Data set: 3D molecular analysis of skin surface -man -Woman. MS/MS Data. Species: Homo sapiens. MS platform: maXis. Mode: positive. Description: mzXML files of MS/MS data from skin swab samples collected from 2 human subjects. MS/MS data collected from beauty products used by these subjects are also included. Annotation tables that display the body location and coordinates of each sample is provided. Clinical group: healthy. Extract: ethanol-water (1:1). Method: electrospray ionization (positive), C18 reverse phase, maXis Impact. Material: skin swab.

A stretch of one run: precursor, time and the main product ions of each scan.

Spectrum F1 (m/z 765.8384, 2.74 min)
116.072 / 79 | 185.057 / 78 | 204.080 / 87 | 207.095 / 67 | 211.096 / 64 | 235.003 / 57 | 249.114 / 52 | 268.998 / 83 | 291.039 / 60 | 361.269 / 67 | 364.076 / 73 | 370.099 / 57 | 374.017 / 51 | 393.001 / 60 | 440.142 / 90 | 453.527 / 100 | 454.128 / 51 | 479.090 / 75 | 482.095 / 73 | 511.582 / 86 | 531.380 / 48 | 537.050 / 48 | 573.204 / 48 | 597.150 / 62 | 629.109 / 62 | 641.233 / 59 | 643.184 / 52 | 655.050 / 56

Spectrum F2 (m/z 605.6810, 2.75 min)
157.067 / 54 | 168.206 / 65 | 183.149 / 68 | 193.085 / 48 | 209.121 / 43 | 226.937 / 62 | 249.117 / 65 | 258.140 / 49 | 269.083 / 65 | 281.156 / 48 | 286.038 / 65 | 295.109 / 68 | 309.138 / 63 | 318.054 / 45 | 323.163 / 60 | 371.934 / 77 | 379.970 / 65 | 381.107 / 83 | 391.122 / 92 | 395.098 / 54 | 400.220 / 49 | 407.063 / 58 | 411.151 / 85 | 420.359 / 42 | 423.080 / 45 | 511.285 / 42 | 587.217 / 58 | 603.216 / 100

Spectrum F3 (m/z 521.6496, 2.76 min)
90.067 / 19 | 164.085 / 69 | 199.083 / 41 | 252.124 / 43 | 255.898 / 52 | 267.151 / 34 | 272.044 / 48 | 325.136 / 25 | 331.412 / 49 | 341.119 / 36 | 359.177 / 33 | 373.083 / 42 | 385.746 / 35 | 388.063 / 49 | 394.051 / 61 | 409.125 / 42 | 416.225 / 59 | 431.246 / 39 | 433.149 / 47 | 438.740 / 29 | 443.671 / 66 | 459.273 / 100 | 461.288 / 47 | 463.042 / 41 | 487.725 / 31 | 498.998 / 37 | 500.239 / 42 | 519.075 / 51

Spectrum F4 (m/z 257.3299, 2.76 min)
106.053 / 44 | 124.031 / 90 | 128.076 / 81 | 170.105 / 87 | 191.141 / 100 | 197.078 / 73 | 215.037 / 56 | 233.290 / 66 | 237.018 / 73 | 239.207 / 89

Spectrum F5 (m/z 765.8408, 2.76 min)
185.041 / 65 | 197.970 / 82 | 223.046 / 49 | 237.100 / 55 | 249.117 / 58 | 278.139 / 48 | 296.115 / 65 | 342.138 / 49 | 349.091 / 48 | 380.431 / 57 | 381.099 / 60 | 382.028 / 65 | 395.142 / 55 | 413.122 / 65 | 427.030 / 58 | 429.113 / 51 | 440.137 / 55 | 442.143 / 51 | 540.102 / 72 | 576.668 / 92 | 577.131 / 52 | 582.065 / 63 | 594.116 / 58 | 605.209 / 55 | 622.153 / 100 | 668.135 / 85 | 671.255 / 72 | 683.246 / 78

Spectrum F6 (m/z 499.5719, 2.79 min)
151.040 / 79 | 169.051 / 75 | 183.095 / 56 | 206.998 / 100 | 226.958 / 58 | 234.117 / 65 | 242.981 / 89 | 267.115 / 61 | 269.197 / 98 | 271.100 / 68 | 283.141 / 89 | 287.142 / 56 | 297.887 / 93 | 304.124 / 53 | 321.131 / 56 | 321.238 / 72 | 371.328 / 81 | 376.035 / 72 | 392.957 / 56 | 413.247 / 82 | 424.116 / 61 | 438.023 / 54 | 439.044 / 67 | 483.306 / 60 | 496.224 / 77 | 496.295 / 75 | 497.239 / 61 | 497.874 / 54

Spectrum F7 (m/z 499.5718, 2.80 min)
112.048 / 49 | 133.054 / 71 | 153.024 / 73 | 163.070 / 50 | 165.034 / 51 | 169.048 / 54 | 173.029 / 54 | 190.062 / 50 | 193.094 / 54 | 225.074 / 69 | 249.116 / 63 | 253.142 / 47 | 298.062 / 49 | 315.077 / 74 | 323.216 / 55 | 341.068 / 55 | 364.262 / 47 | 375.106 / 72 | 381.712 / 56 | 391.102 / 50 | 412.148 / 63 | 477.650 / 55 | 478.877 / 100 | 483.150 / 67 | 495.227 / 50 | 496.228 / 53 | 496.973 / 45 | 497.182 / 92

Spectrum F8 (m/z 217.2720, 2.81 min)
79.062 / 33 | 103.052 / 12 | 105.067 / 35 | 111.043 / 35 | 113.061 / 45 | 127.072 / 27 | 128.938 / 42 | 129.067 / 50 | 130.056 / 29 | 148.098 / 42 | 153.064 / 30 | 157.062 / 23 | 157.893 / 33 | 159.040 / 13 | 167.193 / 35 | 172.051 / 42 | 173.081 / 100 | 175.071 / 30 | 178.986 / 35 | 189.091 / 50 | 192.080 / 26 | 197.092 / 55

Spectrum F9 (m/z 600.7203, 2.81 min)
131.084 / 23 | 135.042 / 24 | 161.087 / 22 | 172.088 / 19 | 177.059 / 20 | 187.081 / 22 | 199.077 / 21 | 204.083 / 23 | 205.085 / 25 | 237.051 / 27 | 249.110 / 100 | 250.113 / 34 | 251.086 / 20 | 267.119 / 41 | 268.127 / 18 | 293.123 / 22 | 298.159 / 23 | 352.131 / 19 | 368.092 / 26 | 423.207 / 39 | 434.118 / 18 | 505.825 / 24 | 510.129 / 22 | 511.591 / 22 | 521.139 / 25 | 559.559 / 33 | 572.195 / 20 | 599.209 / 26

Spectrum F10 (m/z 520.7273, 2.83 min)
131.088 / 10 | 133.091 / 13 | 135.005 / 12 | 177.111 / 10 | 189.108 / 13 | 203.061 / 11 | 219.098 / 24 | 221.138 / 10 | 239.092 / 12 | 240.072 / 12 | 247.956 / 10 | 293.038 / 12 | 299.916 / 11 | 309.186 / 10 | 321.237 / 11 | 353.207 / 14 | 365.242 / 13 | 397.240 / 9 | 406.970 / 11 | 439.419 / 11 | 441.273 / 15 | 460.296 / 11 | 460.937 / 9 | 470.205 / 12 | 503.308 / 100 | 504.310 / 22 | 505.303 / 13 | 507.818 / 12

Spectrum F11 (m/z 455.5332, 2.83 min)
144.168 / 5 | 151.037 / 8 | 167.065 / 11 | 177.005 / 10 | 192.075 / 9 | 209.230 / 11 | 211.079 / 7 | 211.102 / 5 | 236.096 / 9 | 239.089 / 100 | 240.088 / 11 | 263.163 / 7 | 280.109 / 9 | 290.045 / 7 | 305.051 / 10 | 307.244 / 7 | 317.086 / 7 | 320.119 / 12 | 327.126 / 4 | 343.095 / 9 | 361.163 / 7 | 367.176 / 6 | 374.998 / 9 | 375.164 / 4 | 420.130 / 6 | 437.232 / 9 | 453.238 / 4 | 453.336 / 7

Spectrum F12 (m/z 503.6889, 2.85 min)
131.070 / 33 | 133.083 / 72 | 177.111 / 100 | 178.111 / 37 | 192.817 / 36 | 196.057 / 46 | 208.066 / 32 | 221.142 / 33 | 239.093 / 35 | 265.154 / 50 | 266.172 / 37 | 267.756 / 33 | 287.128 / 31 | 291.042 / 44 | 296.906 / 43 | 303.087 / 32 | 309.199 / 48 | 310.192 / 37 | 336.103 / 32 | 342.167 / 41 | 343.099 / 31 | 366.783 / 34 | 384.055 / 33 | 398.235 / 37 | 399.038 / 33 | 412.729 / 44 | 469.717 / 41 | 501.187 / 33

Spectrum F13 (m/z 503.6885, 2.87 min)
96.054 / 19 | 133.085 / 100 | 134.084 / 22 | 143.112 / 30 | 149.846 / 32 | 175.924 / 20 | 177.109 / 38 | 186.820 / 24 | 221.130 / 23 | 224.990 / 20 | 239.145 / 21 | 245.989 / 24 | 262.166 / 25 | 282.114 / 18 | 309.189 / 21 | 311.088 / 19 | 343.157 / 18 | 353.216 / 33 | 356.854 / 19 | 372.245 / 23 | 377.108 / 21 | 403.457 / 18 | 411.130 / 28 | 413.089 / 19 | 445.147 / 25 | 446.083 / 18 | 460.277 / 19 | 485.188 / 22

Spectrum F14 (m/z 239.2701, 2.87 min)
106.071 / 45 | 108.924 / 67 | 112.959 / 77 | 120.081 / 81 | 133.105 / 59 | 143.038 / 38 | 148.968 / 47 | 154.999 / 56 | 155.073 / 61 | 159.990 / 63 | 166.084 / 47 | 170.806 / 45 | 170.921 / 45 | 176.109 / 55 | 186.078 / 78 | 187.092 / 56 | 189.240 / 31 | 192.102 / 45 | 193.946 / 53 | 201.044 / 58 | 209.121 / 87 | 219.105 / 64 | 221.029 / 66 | 221.112 / 59 | 222.140 / 100 | 223.096 / 58 | 237.106 / 47

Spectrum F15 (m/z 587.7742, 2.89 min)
111.045 / 74 | 155.064 / 64 | 160.053 / 67 | 173.089 / 85 | 177.117 / 74 | 191.067 / 75 | 199.105 / 75 | 213.113 / 92 | 221.142 / 70 | 280.033 / 67 | 296.974 / 69 | 328.196 / 75 | 331.089 / 67 | 335.163 / 66 | 345.191 / 72 | 349.175 / 74 | 351.179 / 70 | 436.085 / 66 | 441.728 / 72 | 445.067 / 92 | 454.463 / 87 | 471.128 / 75 | 472.961 / 69 | 475.131 / 80 | 499.264 / 75 | 525.134 / 74 | 531.724 / 69 | 543.294 / 100

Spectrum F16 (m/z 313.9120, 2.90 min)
89.058 / 56 | 107.081 / 64 | 151.054 / 53 | 158.990 / 61 | 181.046 / 56 | 199.077 / 66 | 207.049 / 66 | 214.026 / 66 | 219.020 / 64 | 219.120 / 64 | 228.038 / 80 | 231.091 / 61 | 233.068 / 66 | 234.080 / 66 | 235.095 / 66 | 240.047 / 67 | 247.126 / 69 | 252.137 / 100 | 255.115 / 48 | 255.162 / 53 | 256.012 / 55 | 277.035 / 61 | 279.131 / 44 | 280.206 / 52 | 283.144 / 75 | 303.753 / 50 | 306.161 / 59 | 312.170 / 48

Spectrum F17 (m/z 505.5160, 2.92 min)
130.056 / 39 | 152.142 / 50 | 181.041 / 67 | 187.087 / 100 | 204.970 / 58 | 208.969 / 50 | 213.180 / 61 | 228.092 / 47 | 236.877 / 56 | 250.100 / 71 | 255.016 / 59 | 277.104 / 68 | 280.263 / 53 | 281.096 / 52 | 296.104 / 52 | 311.134 / 76 | 329.137 / 47 | 362.984 / 55 | 417.143 / 42 | 439.116 / 73 | 443.218 / 55 | 449.456 / 59 | 459.205 / 50 | 486.983 / 79 | 497.288 / 41 | 500.020 / 41 | 503.302 / 52 | 503.349 / 55

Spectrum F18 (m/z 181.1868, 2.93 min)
93.035 / 46 | 97.971 / 29 | 105.071 / 41 | 108.018 / 47 | 112.955 / 45 | 123.010 / 42 | 125.019 / 23 | 141.961 / 100 | 142.029 / 53 | 159.969 / 33 | 163.900 / 5

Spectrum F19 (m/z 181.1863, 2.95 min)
96.977 / 100 | 109.036 / 41 | 110.033 / 47 | 123.014 / 73 | 123.890 / 86 | 124.009 / 71 | 125.964 / 92 | 136.015 / 67 | 137.024 / 37 | 138.025 / 94 | 141.959 / 73 | 162.002 / 65 | 169.955 / 25

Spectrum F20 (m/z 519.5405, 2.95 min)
110.037 / 100 | 121.038 / 60 | 179.116 / 59 | 181.049 / 97 | 199.061 / 52 | 209.043 / 63 | 243.031 / 49 | 283.892 / 49 | 293.133 / 57 | 307.032 / 46 | 367.054 / 57 | 370.129 / 40 | 403.102 / 40 | 422.929 / 54 | 441.005 / 59 | 443.478 / 75 | 459.256 / 70 | 461.121 / 67 | 493.710 / 68 | 499.113 / 60 | 499.158 / 60 | 502.260 / 81 | 503.302 / 52 | 504.307 / 46 | 504.850 / 41 | 511.177 / 63 | 517.132 / 84 | 517.195 / 44

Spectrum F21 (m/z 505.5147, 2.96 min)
93.042 / 68 | 97.971 / 62 | 118.883 / 93 | 121.098 / 82 | 140.042 / 96 | 149.134 / 79 | 167.072 / 68 | 181.047 / 82 | 191.158 / 100 | 198.971 / 62 | 209.150 / 77 | 210.204 / 82 | 232.118 / 64 | 238.063 / 80 | 246.867 / 66 | 247.940 / 64 | 249.088 / 75 | 269.164 / 71 | 301.908 / 89 | 313.134 / 70 | 346.009 / 70 | 367.050 / 73 | 367.085 / 79 | 371.194 / 64 | 453.259 / 79 | 463.084 / 77 | 501.070 / 73 | 502.202 / 71

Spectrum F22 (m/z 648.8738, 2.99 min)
97.065 / 9 | 133.083 / 14 | 162.983 / 8 | 177.114 / 9 | 199.094 / 7 | 201.019 / 6 | 263.201 / 7 | 281.149 / 7 | 287.162 / 6 | 305.155 / 7 | 328.217 / 7 | 343.718 / 6 | 349.185 / 7 | 360.754 / 6 | 368.252 / 7 | 423.206 / 7 | 455.273 / 6 | 481.269 / 9 | 493.568 / 6 | 527.164 / 6 | 545.004 / 6 | 571.623 / 6 | 587.338 / 6 | 609.272 / 7 | 629.917 / 8 | 631.353 / 100 | 632.355 / 35 | 633.562 / 6

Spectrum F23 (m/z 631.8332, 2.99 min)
116.084 / 65 | 123.005 / 58 | 155.063 / 58 | 173.080 / 60 | 181.062 / 75 | 195.117 / 58 | 199.108 / 68 | 217.116 / 60 | 219.105 / 68 | 221.136 / 60 | 223.935 / 58 | 261.131 / 100 | 263.143 / 60 | 305.130 / 57 | 305.164 / 58 | 306.160 / 56 | 329.164 / 57 | 331.168 / 57 | 349.178 / 57 | 367.203 / 60 | 368.198 / 67 | 375.211 / 58 | 394.220 / 56 | 467.172 / 73 | 468.657 / 70 | 481.108 / 56 | 525.281 / 53 | 615.722 / 67

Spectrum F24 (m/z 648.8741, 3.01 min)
111.980 / 11 | 133.086 / 16 | 182.054 / 11 | 195.119 / 22 | 234.080 / 11 | 243.729 / 13 | 267.150 / 13 | 306.167 / 12 | 313.253 / 15 | 333.181 / 11 | 337.074 / 14 | 343.098 / 11 | 350.184 / 11 | 361.718 / 13 | 371.803 / 11 | 391.093 / 12 | 395.065 / 17 | 411.218 / 11 | 415.437 / 12 | 437.232 / 11 | 544.307 / 12 | 551.329 / 15 | 603.901 / 11 | 629.188 / 13 | 631.036 / 11 | 631.350 / 100 | 632.363 / 17 | 633.362 / 18

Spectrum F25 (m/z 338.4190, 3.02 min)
120.084 / 48 | 129.849 / 51 | 131.001 / 63 | 165.095 / 55 | 177.085 / 73 | 183.099 / 64 | 218.864 / 61 | 230.109 / 73 | 237.139 / 51 | 238.007 / 46 | 241.059 / 31 | 261.146 / 72 | 265.177 / 51 | 282.107 / 43 | 292.173 / 81 | 301.144 / 54 | 307.167 / 82 | 309.074 / 54 | 319.115 / 66 | 319.151 / 30 | 319.293 / 72 | 323.187 / 66 | 327.163 / 67 | 327.662 / 78 | 328.174 / 70 | 328.206 / 100 | 331.168 / 78 | 335.851 / 37

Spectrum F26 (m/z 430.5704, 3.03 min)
99.048 / 31 | 99.937 / 25 | 115.036 / 19 | 116.039 / 25 | 126.100 / 22 | 129.107 / 22 | 142.067 / 21 | 159.071 / 23 | 184.059 / 20 | 186.086 / 22 | 187.996 / 33 | 210.080 / 21 | 216.124 / 100 | 217.122 / 21 | 243.145 / 26 | 262.069 / 28 | 275.064 / 27 | 287.081 / 20 | 298.201 / 23 | 316.979 / 24 | 318.036 / 21 | 335.133 / 22 | 342.096 / 19 | 351.253 / 23 | 381.109 / 20 | 413.242 / 29 | 424.271 / 26 | 428.243 / 34

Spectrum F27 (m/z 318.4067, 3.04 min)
107.048 / 53 | 130.033 / 70 | 132.976 / 56 | 137.023 / 69 | 139.036 / 84 | 140.105 / 50 | 144.077 / 88 | 155.056 / 89 | 177.111 / 58 | 189.113 / 52 | 219.013 / 66 | 223.119 / 66 | 228.046 / 72 | 232.120 / 86 | 249.191 / 97 | 261.072 / 61 | 273.078 / 84 | 275.087 / 61 | 281.118 / 75 | 284.065 / 75 | 286.077 / 100 | 289.110 / 63 | 293.064 / 66 | 299.265 / 56 | 303.146 / 73 | 307.679 / 92 | 316.151 / 83 | 316.179 / 66

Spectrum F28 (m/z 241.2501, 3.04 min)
107.046 / 45 | 125.132 / 43 | 126.852 / 6 | 129.979 / 52 | 149.092 / 54 | 158.944 / 40 | 181.043 / 52 | 206.039 / 26 | 211.058 / 51 | 213.014 / 56 | 222.012 / 11 | 239.084 / 100

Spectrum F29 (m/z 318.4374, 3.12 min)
121.027 / 43 | 133.081 / 46 | 146.093 / 34 | 147.045 / 35 | 156.101 / 43 | 166.058 / 36 | 167.038 / 100 | 177.110 / 47 | 177.145 / 57 | 178.977 / 40 | 188.127 / 30 | 199.127 / 47 | 229.157 / 32 | 243.151 / 43 | 245.138 / 36 | 252.086 / 39 | 257.060 / 51 | 260.985 / 31 | 261.011 / 30 | 265.166 / 50 | 266.078 / 36 | 287.078 / 32 | 289.029 / 32 | 292.959 / 32 | 296.176 / 43 | 297.104 / 38 | 301.928 / 30 | 310.089 / 37

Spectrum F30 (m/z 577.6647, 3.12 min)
107.968 / 85 | 131.047 / 61 | 191.083 / 77 | 191.903 / 100 | 197.084 / 72 | 219.070 / 59 | 223.152 / 70 | 260.047 / 61 | 265.151 / 77 | 267.160 / 67 | 273.134 / 62 | 311.211 / 66 | 314.060 / 75 | 332.125 / 57 | 349.931 / 51 | 399.145 / 49 | 415.145 / 51 | 429.075 / 56 | 443.251 / 49 | 457.500 / 59 | 476.250 / 51 | 502.540 / 64 | 530.178 / 64 | 540.850 / 74 | 559.176 / 57 | 565.238 / 90 | 572.893 / 48 | 575.204 / 74

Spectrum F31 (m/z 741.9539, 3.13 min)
107.981 / 51 | 120.055 / 51 | 163.133 / 49 | 234.007 / 45 | 267.059 / 44 | 277.038 / 55 | 306.108 / 51 | 316.685 / 39 | 323.824 / 38 | 343.765 / 39 | 345.069 / 49 | 363.146 / 45 | 425.164 / 53 | 427.132 / 45 | 449.041 / 42 | 497.163 / 45 | 517.054 / 56 | 555.597 / 38 | 649.196 / 40 | 653.283 / 39 | 675.109 / 43 | 676.744 / 61 | 684.154 / 53 | 711.115 / 38 | 721.407 / 100 | 726.461 / 43 | 729.633 / 42 | 738.444 / 40

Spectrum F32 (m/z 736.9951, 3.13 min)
99.046 / 31 | 111.045 / 35 | 155.067 / 30 | 157.007 / 29 | 201.007 / 28 | 211.027 / 38 | 234.250 / 28 | 313.091 / 33 | 345.087 / 28 | 378.686 / 27 | 407.186 / 29 | 417.199 / 31 | 419.231 / 31 | 475.473 / 38 | 526.022 / 31 | 600.659 / 28 | 604.190 / 29 | 631.360 / 29 | 644.763 / 29 | 663.580 / 36 | 664.354 / 27 | 673.843 / 32 | 689.504 / 43 | 719.397 / 100 | 720.404 / 43 | 721.420 / 29 | 734.208 / 39 | 735.240 / 28

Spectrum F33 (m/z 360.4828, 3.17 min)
133.088 / 30 | 144.080 / 17 | 163.102 / 18 | 166.890 / 17 | 173.086 / 14 | 191.964 / 19 | 193.030 / 18 | 193.079 / 14 | 222.995 / 14 | 241.134 / 16 | 254.004 / 14 | 261.175 / 14 | 266.039 / 13 | 290.862 / 13 | 298.170 / 15 | 307.157 / 15 | 307.181 / 13 | 310.086 / 13 | 315.112 / 15 | 320.104 / 13 | 321.908 / 13 | 339.698 / 14 | 341.137 / 15 | 349.689 / 15 | 351.199 / 100 | 351.343 / 13 | 351.701 / 37 | 352.220 / 15

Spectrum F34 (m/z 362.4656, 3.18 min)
110.041 / 76 | 123.041 / 61 | 141.089 / 62 | 153.051 / 62 | 166.089 / 69 | 172.064 / 64 | 177.119 / 62 | 193.099 / 64 | 199.223 / 62 | 210.120 / 55 | 214.075 / 73 | 240.152 / 85 | 243.093 / 53 | 243.121 / 53 | 249.968 / 74 | 254.147 / 65 | 260.112 / 54 | 263.089 / 100 | 289.023 / 76 | 315.656 / 55 | 324.157 / 55 | 330.185 / 92 | 347.196 / 58 | 351.200 / 78 | 351.696 / 70 | 352.201 / 91 | 360.194 / 61 | 360.712 / 66

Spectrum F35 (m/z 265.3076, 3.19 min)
115.058 / 79 | 120.992 / 51 | 130.040 / 90 | 137.059 / 57 | 147.044 / 82 | 155.895 / 74 | 156.056 / 66 | 164.075 / 69 | 171.033 / 67 | 173.057 / 46 | 173.084 / 95 | 175.079 / 74 | 175.935 / 66 | 190.059 / 26 | 192.122 / 100 | 197.047 / 57 | 203.069 / 49 | 205.083 / 74 | 217.087 / 79 | 221.020 / 92 | 227.072 / 77 | 232.127 / 62 | 235.098 / 92 | 245.073 / 74 | 247.136 / 92 | 263.129 / 77 | 263.153 / 20

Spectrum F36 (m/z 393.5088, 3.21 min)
133.087 / 39 | 177.107 / 64 | 196.107 / 44 | 220.787 / 49 | 223.087 / 44 | 227.056 / 39 | 235.131 / 40 | 243.136 / 43 | 251.111 / 48 | 252.121 / 69 | 253.130 / 80 | 254.140 / 48 | 274.143 / 51 | 295.167 / 42 | 296.156 / 50 | 304.107 / 44 | 307.670 / 38 | 318.159 / 50 | 319.169 / 39 | 329.181 / 48 | 347.173 / 50 | 349.183 / 100 | 359.267 / 43 | 361.125 / 45 | 362.942 / 51 | 382.211 / 90 | 382.377 / 42 | 391.233 / 88

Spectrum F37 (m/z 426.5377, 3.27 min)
111.079 / 14 | 133.086 / 34 | 135.000 / 14 | 153.051 / 16 | 163.041 / 19 | 176.883 / 17 | 186.085 / 16 | 216.109 / 15 | 269.131 / 15 | 290.089 / 17 | 318.671 / 15 | 330.806 / 17 | 337.059 / 17 | 370.902 / 16 | 371.189 / 16 | 391.185 / 14 | 392.744 / 19 | 395.227 / 16 | 395.722 / 17 | 409.135 / 14 | 415.220 / 100 | 415.724 / 79 | 416.236 / 15 | 416.725 / 18 | 423.738 / 41 | 424.196 / 16 | 424.241 / 45 | 424.738 / 31

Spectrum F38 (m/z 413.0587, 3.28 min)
90.873 / 33 | 111.047 / 35 | 130.999 / 35 | 133.086 / 52 | 175.065 / 40 | 187.059 / 36 | 188.966 / 36 | 239.123 / 33 | 256.177 / 33 | 259.115 / 38 | 274.138 / 44 | 283.107 / 49 | 284.149 / 41 | 296.159 / 35 | 311.169 / 41 | 318.163 / 69 | 320.977 / 48 | 340.164 / 44 | 351.123 / 40 | 361.071 / 36 | 380.093 / 37 | 380.213 / 42 | 384.231 / 34 | 393.225 / 40 | 394.200 / 37 | 404.228 / 100 | 405.241 / 40 | 411.233 / 34

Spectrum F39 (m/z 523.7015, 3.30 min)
133.086 / 79 | 146.030 / 60 | 165.014 / 74 | 181.051 / 71 | 195.118 / 56 | 218.958 / 68 | 223.161 / 66 | 258.075 / 56 | 294.163 / 61 | 304.964 / 61 | 316.175 / 79 | 316.682 / 77 | 319.112 / 56 | 327.205 / 56 | 331.172 / 100 | 338.185 / 57 | 359.139 / 60 | 360.204 / 78 | 375.194 / 56 | 389.039 / 56 | 394.216 / 65 | 415.158 / 57 | 415.247 / 94 | 452.167 / 57 | 480.192 / 66 | 486.183 / 62 | 519.273 / 60 | 521.783 / 66

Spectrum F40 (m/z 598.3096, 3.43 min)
133.089 / 36 | 135.045 / 32 | 151.042 / 28 | 156.074 / 34 | 169.045 / 36 | 170.027 / 31 | 177.111 / 28 | 191.078 / 39 | 217.108 / 31 | 272.333 / 33 | 299.039 / 49 | 313.101 / 42 | 350.181 / 32 | 437.232 / 32 | 455.244 / 30 | 460.263 / 34 | 493.158 / 28 | 499.865 / 29 | 507.093 / 29 | 545.813 / 38 | 547.818 / 33 | 575.841 / 45 | 578.819 / 30 | 589.350 / 100 | 589.840 / 46 | 590.344 / 36 | 596.320 / 45 | 596.809 / 29

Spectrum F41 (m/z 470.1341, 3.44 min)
151.035 / 34 | 181.052 / 33 | 223.025 / 31 | 232.124 / 38 | 240.121 / 48 | 243.127 / 48 | 255.131 / 37 | 265.165 / 37 | 309.190 / 35 | 321.120 / 32 | 423.174 / 33 | 432.929 / 31 | 438.178 / 32 | 444.887 / 38 | 451.271 / 40 | 455.151 / 53 | 458.776 / 69 | 459.226 / 47 | 461.262 / 97 | 461.305 / 33 | 461.763 / 100 | 462.267 / 65 | 466.116 / 31 | 467.212 / 32 | 467.259 / 44 | 467.812 / 82 | 468.180 / 31 | 468.264 / 47

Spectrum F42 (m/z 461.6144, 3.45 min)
133.084 / 46 | 144.083 / 73 | 155.098 / 45 | 189.120 / 45 | 193.080 / 45 | 243.143 / 47 | 276.155 / 56 | 298.170 / 62 | 315.922 / 62 | 373.709 / 49 | 383.736 / 44 | 388.988 / 45 | 408.227 / 61 | 409.036 / 58 | 419.075 / 46 | 435.209 / 62 | 450.232 / 53 | 450.268 / 88 | 450.772 / 51 | 453.912 / 51 | 458.788 / 99 | 459.158 / 47 | 459.236 / 53 | 459.294 / 44 | 459.911 / 100 | 459.943 / 46

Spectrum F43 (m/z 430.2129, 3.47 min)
120.088 / 68 | 127.034 / 49 | 129.055 / 65 | 137.054 / 46 | 163.039 / 41 | 209.110 / 54 | 215.134 / 51 | 217.099 / 41 | 219.062 / 56 | 255.118 / 43 | 259.164 / 44 | 260.867 / 49 | 281.180 / 50 | 298.118 / 43 | 307.196 / 50 | 312.118 / 45 | 333.207 / 45 | 342.241 / 43 | 381.045 / 43 | 387.197 / 70 | 388.130 / 63 | 393.202 / 50 | 402.655 / 46 | 404.166 / 49 | 409.173 / 61 | 427.131 / 66 | 427.889 / 100 | 428.219 / 45

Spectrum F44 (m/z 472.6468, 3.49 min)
132.979 / 56 | 133.087 / 63 | 134.092 / 64 | 155.094 / 60 | 177.113 / 60 | 199.123 / 76 | 221.140 / 58 | 243.148 / 59 | 287.173 / 74 | 309.188 / 73 | 340.213 / 58 | 368.841 / 71 | 419.952 / 82 | 427.146 / 63 | 432.715 / 58 | 437.246 / 56 | 454.294 / 63 | 459.159 / 56 | 459.244 / 73 | 461.767 / 54 | 462.293 / 58 | 464.915 / 100 | 466.172 / 65 | 466.907 / 71 | 467.255 / 53 | 469.464 / 55 | 469.895 / 82 | 470.245 / 58

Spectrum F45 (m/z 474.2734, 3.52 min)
129.055 / 79 | 137.094 / 67 | 143.067 / 70 | 174.030 / 70 | 177.109 / 100 | 181.105 / 67 | 186.130 / 79 | 211.071 / 59 | 241.069 / 89 | 243.149 / 83 | 263.050 / 75 | 292.940 / 59 | 293.066 / 67 | 320.682 / 60 | 339.204 / 63 | 375.955 / 71 | 387.201 / 87 | 393.213 / 89 | 407.243 / 67 | 452.244 / 97 | 459.239 / 84 | 466.232 / 86 | 466.917 / 90 | 471.252 / 70 | 471.902 / 68 | 472.244 / 73 | 472.568 / 75 | 472.767 / 94

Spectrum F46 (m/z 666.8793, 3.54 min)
95.047 / 30 | 131.928 / 25 | 171.001 / 34 | 218.099 / 25 | 221.136 / 36 | 243.124 / 27 | 287.048 / 28 | 306.150 / 26 | 335.185 / 33 | 343.099 / 24 | 349.184 / 31 | 369.789 / 29 | 393.218 / 31 | 397.113 / 24 | 430.160 / 34 | 481.279 / 31 | 525.166 / 36 | 550.583 / 30 | 608.016 / 28 | 640.336 / 37 | 655.875 / 31 | 663.376 / 25 | 663.897 / 87 | 663.933 / 26 | 664.379 / 52 | 665.253 / 34 | 665.340 / 25 | 666.875 / 100

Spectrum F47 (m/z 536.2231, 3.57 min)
221.077 / 60 | 272.211 / 49 | 320.179 / 50 | 329.115 / 51 | 331.172 / 51 | 335.877 / 60 | 351.075 / 49 | 366.868 / 59 | 371.098 / 60 | 382.665 / 73 | 397.089 / 53 | 453.200 / 50 | 460.032 / 51 | 461.069 / 53 | 478.237 / 50 | 489.264 / 69 | 493.184 / 60 | 495.909 / 79 | 498.096 / 50 | 503.264 / 56 | 505.257 / 58 | 508.908 / 81 | 519.328 / 55 | 525.298 / 62 | 527.803 / 71 | 533.570 / 68 | 533.844 / 100 | 534.337 / 55

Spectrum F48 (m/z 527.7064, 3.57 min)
131.072 / 35 | 188.098 / 41 | 209.124 / 36 | 210.118 / 45 | 232.128 / 42 | 234.086 / 37 | 254.140 / 33 | 263.056 / 38 | 265.164 / 33 | 276.168 / 44 | 277.161 / 47 | 318.704 / 34 | 373.132 / 33 | 431.333 / 36 | 442.318 / 52 | 452.252 / 35 | 463.011 / 33 | 481.322 / 40 | 488.938 / 38 | 499.953 / 36 | 503.929 / 41 | 504.269 / 37 | 505.570 / 42 | 511.255 / 33 | 516.295 / 40 | 524.830 / 51 | 524.888 / 38 | 525.323 / 100

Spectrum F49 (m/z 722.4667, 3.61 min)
137.061 / 75 | 149.980 / 70 | 155.071 / 62 | 209.046 / 70 | 221.136 / 74 | 223.147 / 63 | 239.160 / 62 | 260.154 / 70 | 265.161 / 55 | 310.195 / 62 | 327.306 / 78 | 364.179 / 62 | 373.167 / 62 | 396.115 / 60 | 419.226 / 64 | 428.021 / 74 | 439.036 / 64 | 460.292 / 64 | 479.060 / 82 | 581.119 / 58 | 670.121 / 75 | 681.406 / 56 | 686.077 / 64 | 705.076 / 58 | 710.390 / 60 | 718.926 / 100 | 719.417 / 66 | 719.706 / 56

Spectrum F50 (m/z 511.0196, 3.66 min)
111.045 / 38 | 133.087 / 75 | 181.089 / 39 | 191.069 / 41 | 250.137 / 48 | 251.145 / 37 | 283.176 / 53 | 291.045 / 41 | 318.160 / 40 | 327.126 / 50 | 335.188 / 37 | 338.207 / 46 | 359.146 / 42 | 373.222 / 41 | 414.299 / 40 | 416.906 / 46 | 419.213 / 37 | 432.254 / 37 | 446.238 / 42 | 481.942 / 62 | 496.300 / 44 | 496.954 / 51 | 503.282 / 100 | 508.126 / 44 | 508.588 / 47 | 509.190 / 38 | 509.306 / 42 | 509.342 / 39

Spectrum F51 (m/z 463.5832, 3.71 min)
107.048 / 95 | 131.054 / 78 | 193.990 / 81 | 207.066 / 67 | 215.104 / 67 | 217.040 / 89 | 229.123 / 70 | 233.078 / 69 | 240.154 / 77 | 246.138 / 72 | 263.091 / 89 | 281.154 / 69 | 283.166 / 88 | 307.166 / 75 | 317.103 / 77 | 326.841 / 69 | 329.205 / 75 | 353.146 / 70 | 390.204 / 78 | 391.191 / 67 | 407.194 / 97 | 409.155 / 70 | 425.123 / 77 | 427.173 / 77 | 428.485 / 100 | 431.146 / 78 | 449.235 / 86 | 461.214 / 75
